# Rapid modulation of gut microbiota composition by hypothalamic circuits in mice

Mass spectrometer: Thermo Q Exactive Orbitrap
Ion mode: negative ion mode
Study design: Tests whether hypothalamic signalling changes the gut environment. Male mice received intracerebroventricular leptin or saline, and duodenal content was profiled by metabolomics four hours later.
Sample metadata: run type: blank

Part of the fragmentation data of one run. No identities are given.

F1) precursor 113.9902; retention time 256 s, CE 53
51.221,36;
57.763,36;
68.996,100;
69.999,84;
74.240,43;
110.945,45

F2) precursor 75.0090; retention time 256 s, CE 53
52.356,38;
61.899,50;
65.348,43;
75.009,100

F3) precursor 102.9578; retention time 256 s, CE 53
59.014,100;
61.988,66;
65.056,38;
91.991,41

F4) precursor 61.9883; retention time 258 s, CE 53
61.988,100

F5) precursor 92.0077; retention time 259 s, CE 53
59.458,96;
59.615,98;
66.799,95;
70.067,100

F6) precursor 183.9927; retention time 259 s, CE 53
68.996,100;
69.999,44;
91.990,4;
112.988,6;
113.990,19

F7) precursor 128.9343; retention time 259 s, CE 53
54.235,15;
59.974,17;
81.185,17;
82.130,18;
84.944,100;
90.310,20;
98.014,20;
106.484,19;
116.449,17;
122.407,20

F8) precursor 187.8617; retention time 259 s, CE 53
61.988,100;
86.061,16;
91.993,19;
98.934,15;
99.986,16;
141.869,50;
159.880,26

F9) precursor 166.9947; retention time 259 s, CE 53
68.996,100;
88.882,21;
91.992,40;
121.951,21

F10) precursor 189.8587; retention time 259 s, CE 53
61.988,100;
143.867,54;
161.982,18;
161.998,18

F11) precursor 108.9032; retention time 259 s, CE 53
83.566,40;
86.070,39;
91.991,100

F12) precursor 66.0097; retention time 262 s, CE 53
64.106,1;
66.010,100

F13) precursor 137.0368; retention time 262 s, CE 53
65.999,32;
66.035,24;
93.047,100;
99.927,27

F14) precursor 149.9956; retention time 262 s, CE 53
67.017,38;
73.882,37;
91.990,100;
105.115,47;
108.022,67;
147.179,50

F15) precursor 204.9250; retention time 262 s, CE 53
51.192,9;
51.599,9;
51.685,8;
53.647,9;
61.988,100;
75.840,11;
91.992,23

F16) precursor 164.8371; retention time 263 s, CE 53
53.929,45;
61.989,100;
65.919,59;
90.093,56;
91.990,79;
95.882,79;
164.838,89

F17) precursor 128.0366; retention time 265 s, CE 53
99.005,12;
102.005,13;
121.964,14;
128.037,100

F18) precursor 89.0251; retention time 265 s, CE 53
80.819,10;
89.025,100

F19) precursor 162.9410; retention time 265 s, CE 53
61.988,100;
79.158,3;
91.991,5

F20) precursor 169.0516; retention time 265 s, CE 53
52.002,51;
61.906,49;
67.019,60;
83.014,92;
85.030,57;
90.094,56;
91.991,100;
169.052,70

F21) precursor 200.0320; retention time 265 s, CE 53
56.299,5;
57.692,7;
61.988,100;
84.678,6;
85.618,7;
91.992,8;
111.669,7;
164.837,7;
166.594,8;
180.389,7

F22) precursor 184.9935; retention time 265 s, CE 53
61.676,19;
68.996,100;
71.641,19;
77.915,17;
90.614,17;
110.054,18;
165.680,24

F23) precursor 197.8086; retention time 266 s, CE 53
52.969,49;
61.988,85;
90.901,58;
91.990,100;
162.840,97

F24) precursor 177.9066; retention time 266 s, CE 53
61.988,100;
91.990,37;
107.898,18;
154.987,19

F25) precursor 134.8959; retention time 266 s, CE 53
65.015,52;
69.946,25;
70.966,28;
92.026,100;
99.927,67;
134.896,80

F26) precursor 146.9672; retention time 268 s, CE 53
61.988,100

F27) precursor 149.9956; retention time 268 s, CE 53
62.895,19;
91.991,24;
95.091,20;
106.006,63;
149.996,100

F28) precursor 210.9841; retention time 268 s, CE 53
91.988,78;
101.933,91;
128.036,99;
178.820,100;
208.121,89

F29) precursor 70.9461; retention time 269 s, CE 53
50.344,100;
50.783,93;
53.950,83;
56.490,98

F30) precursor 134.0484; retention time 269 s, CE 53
66.909,36;
77.991,33;
90.010,37;
91.992,55;
108.875,35;
108.883,31;
134.049,100

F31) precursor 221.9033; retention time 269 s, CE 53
86.159,69;
91.992,89;
99.927,100;
108.801,73;
130.365,78;
163.751,76;
170.591,77

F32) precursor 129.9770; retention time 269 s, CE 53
51.710,11;
52.840,14;
61.225,18;
61.988,100;
62.625,13;
88.370,16;
91.993,18

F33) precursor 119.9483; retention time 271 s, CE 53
61.988,100

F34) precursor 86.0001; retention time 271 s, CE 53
70.019,5;
82.061,6;
83.433,6;
86.000,100

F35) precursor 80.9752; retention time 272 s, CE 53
50.273,85;
52.183,85;
52.920,74;
54.243,87;
63.022,86;
73.646,100;
75.148,94

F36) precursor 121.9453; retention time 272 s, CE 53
53.811,3;
61.988,100;
63.993,3;
70.502,3;
91.990,4

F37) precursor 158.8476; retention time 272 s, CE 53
83.146,94;
116.929,100

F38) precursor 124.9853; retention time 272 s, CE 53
61.738,4;
61.988,100;
91.992,5;
96.961,9;
107.608,5

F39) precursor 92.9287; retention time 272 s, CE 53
58.499,35;
61.308,33;
65.015,100;
92.929,100

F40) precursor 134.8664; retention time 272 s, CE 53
55.073,7;
92.026,25;
95.060,7;
99.927,12;
134.867,100

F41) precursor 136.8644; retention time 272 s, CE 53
65.998,41;
93.047,100;
99.927,48;
102.080,33;
136.864,97

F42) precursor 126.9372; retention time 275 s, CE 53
74.049,10;
82.947,100;
85.008,11

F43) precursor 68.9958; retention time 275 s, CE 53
54.191,82;
55.883,93;
66.571,100

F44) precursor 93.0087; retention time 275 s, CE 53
65.015,90;
65.999,50;
93.010,100

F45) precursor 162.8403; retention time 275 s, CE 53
60.904,3;
61.988,100;
88.113,4;
162.840,15

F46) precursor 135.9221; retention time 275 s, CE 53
61.988,100;
63.775,7;
107.506,7;
113.305,8

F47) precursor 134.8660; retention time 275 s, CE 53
65.015,18;
91.992,8;
92.026,26;
99.927,18;
134.867,100

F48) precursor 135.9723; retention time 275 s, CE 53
53.519,6;
61.988,100;
78.770,6;
79.893,6;
82.369,6;
85.507,6;
110.413,6;
121.416,6;
135.972,20

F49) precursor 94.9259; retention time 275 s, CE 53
53.993,40;
67.993,39;
91.992,83;
94.926,100

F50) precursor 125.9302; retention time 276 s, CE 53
54.228,57;
74.254,86;
75.547,68;
78.368,72;
125.931,100

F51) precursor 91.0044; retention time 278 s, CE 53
51.189,69;
53.673,83;
63.107,82;
67.201,96;
71.327,100;
72.644,90;
72.890,84

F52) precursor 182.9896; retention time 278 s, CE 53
68.996,100;
112.987,25

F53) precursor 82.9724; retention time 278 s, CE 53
51.107,84;
71.067,100

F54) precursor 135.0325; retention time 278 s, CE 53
65.015,32;
92.026,100;
99.927,47;
135.033,77

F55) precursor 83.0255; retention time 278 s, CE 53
56.002,8;
63.944,10;
65.880,8;
71.869,9;
83.026,100

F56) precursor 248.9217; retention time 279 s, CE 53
52.002,29;
61.989,59;
76.077,36;
94.073,32;
99.927,100;
115.922,38;
128.910,32

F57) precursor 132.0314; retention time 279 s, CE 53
53.580,93;
59.273,86;
66.010,100;
67.614,85;
69.283,95;
70.030,99;
88.480,88;
90.435,90;
107.842,94

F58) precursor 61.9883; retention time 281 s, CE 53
61.988,100

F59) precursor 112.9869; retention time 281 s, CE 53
68.996,100;
112.987,4

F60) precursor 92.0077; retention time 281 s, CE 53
54.210,86;
55.561,100;
67.563,82;
88.961,91

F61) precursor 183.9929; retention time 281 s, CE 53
68.996,100;
69.999,49;
91.994,6;
112.987,10;
113.991,21

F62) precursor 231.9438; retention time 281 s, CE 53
61.988,100;
91.117,7;
91.992,11;
99.927,17

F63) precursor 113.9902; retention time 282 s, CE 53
50.958,58;
68.014,66;
69.999,100;
75.923,72

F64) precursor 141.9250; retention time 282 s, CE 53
59.891,23;
61.989,27;
91.994,27;
99.927,100;
109.935,37

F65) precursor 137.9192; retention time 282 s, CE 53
61.988,100;
85.325,21;
91.990,33;
101.329,22;
111.547,20;
133.812,21

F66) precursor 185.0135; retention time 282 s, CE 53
68.996,80;
79.958,53;
87.088,14;
91.992,27;
93.122,17;
96.961,100;
114.991,22;
185.014,21

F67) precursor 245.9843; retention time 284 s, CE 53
61.988,100;
91.990,3

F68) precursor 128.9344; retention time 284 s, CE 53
70.731,20;
76.453,15;
84.944,100;
88.629,17;
107.511,17

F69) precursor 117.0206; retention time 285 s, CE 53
73.030,90;
99.927,100;
117.020,18

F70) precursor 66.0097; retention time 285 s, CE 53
52.232,2;
60.225,2;
66.010,100

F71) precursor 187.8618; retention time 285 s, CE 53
54.931,14;
56.972,11;
61.988,100;
88.939,14;
91.992,25;
141.869,48;
159.879,16

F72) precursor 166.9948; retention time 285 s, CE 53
68.996,100;
91.990,32;
91.995,20

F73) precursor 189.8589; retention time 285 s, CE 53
61.988,100;
91.990,46;
143.867,30;
161.878,34

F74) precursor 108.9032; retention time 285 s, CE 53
56.615,84;
63.935,78;
66.354,74;
72.873,92;
98.891,96;
104.500,100

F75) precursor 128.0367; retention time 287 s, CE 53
62.678,8;
64.731,8;
68.646,9;
77.999,10;
81.546,9;
95.214,10;
109.339,9;
122.357,11;
128.037,100

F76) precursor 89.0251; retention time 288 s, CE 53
51.232,10;
51.635,8;
56.799,8;
65.730,11;
71.275,8;
87.010,10;
89.025,100

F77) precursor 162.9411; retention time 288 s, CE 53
61.988,100

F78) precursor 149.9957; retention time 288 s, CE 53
57.214,75;
86.021,87;
97.770,100;
120.234,92;
131.674,96

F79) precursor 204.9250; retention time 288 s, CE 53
53.059,9;
61.988,100;
74.044,9;
91.991,28

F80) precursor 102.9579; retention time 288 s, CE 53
52.795,36;
58.151,47;
59.014,100;
61.231,49;
61.989,79;
91.990,98

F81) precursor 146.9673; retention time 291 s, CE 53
61.988,100

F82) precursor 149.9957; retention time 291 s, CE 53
51.051,18;
106.006,49;
122.002,25;
140.174,25;
149.996,100

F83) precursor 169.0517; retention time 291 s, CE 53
57.035,64;
83.014,77;
91.993,74;
169.052,100

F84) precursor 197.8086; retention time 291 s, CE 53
61.988,100;
79.218,36;
79.658,35;
91.992,46;
137.327,45;
160.325,39;
163.572,48;
197.810,44

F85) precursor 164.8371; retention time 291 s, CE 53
51.951,32;
61.988,100;
68.014,38;
82.891,41;
91.990,80;
155.146,39;
164.838,64

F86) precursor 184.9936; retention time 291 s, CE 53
68.996,100;
69.999,20;
79.958,33;
96.961,27;
105.989,23;
110.915,21;
117.077,20;
129.014,19;
157.037,20

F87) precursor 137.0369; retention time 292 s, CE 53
65.999,100;
79.958,79;
91.993,69;
99.067,62

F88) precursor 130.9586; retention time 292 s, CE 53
80.412,67;
80.840,88;
86.940,63;
91.990,100;
111.776,70

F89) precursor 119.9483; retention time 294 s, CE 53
61.988,100

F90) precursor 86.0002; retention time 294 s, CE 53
67.112,5;
80.250,5;
82.431,5;
83.843,5;
86.000,100

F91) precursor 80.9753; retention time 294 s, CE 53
57.966,85;
66.583,83;
68.643,84;
70.247,100

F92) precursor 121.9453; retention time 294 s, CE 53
61.988,100;
72.461,3;
91.991,5;
97.736,3;
110.104,4

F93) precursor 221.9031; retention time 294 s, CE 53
61.441,61;
69.232,51;
70.019,53;
92.685,55;
99.927,100

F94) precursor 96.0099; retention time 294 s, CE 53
50.003,72;
64.789,13;
68.014,100;
77.558,13;
96.010,33

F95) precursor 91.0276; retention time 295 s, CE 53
51.680,88;
57.028,84;
65.643,84;
74.152,99;
79.314,100

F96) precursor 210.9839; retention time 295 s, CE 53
53.782,43;
56.779,50;
57.156,45;
67.516,44;
75.019,47;
91.992,100;
100.167,46;
146.688,56;
153.656,54;
162.744,51

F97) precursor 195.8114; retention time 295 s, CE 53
50.125,41;
58.252,36;
59.076,44;
61.988,84;
63.124,38;
117.490,42;
160.844,100

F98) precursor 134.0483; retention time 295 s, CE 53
91.954,39;
107.037,47;
134.048,100

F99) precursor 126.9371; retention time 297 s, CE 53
59.014,11;
59.918,9;
82.947,100

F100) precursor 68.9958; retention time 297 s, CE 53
50.855,85;
52.723,92;
53.153,95;
55.352,92;
56.441,90;
56.762,97;
61.865,100;
62.363,87;
62.945,85;
66.253,94
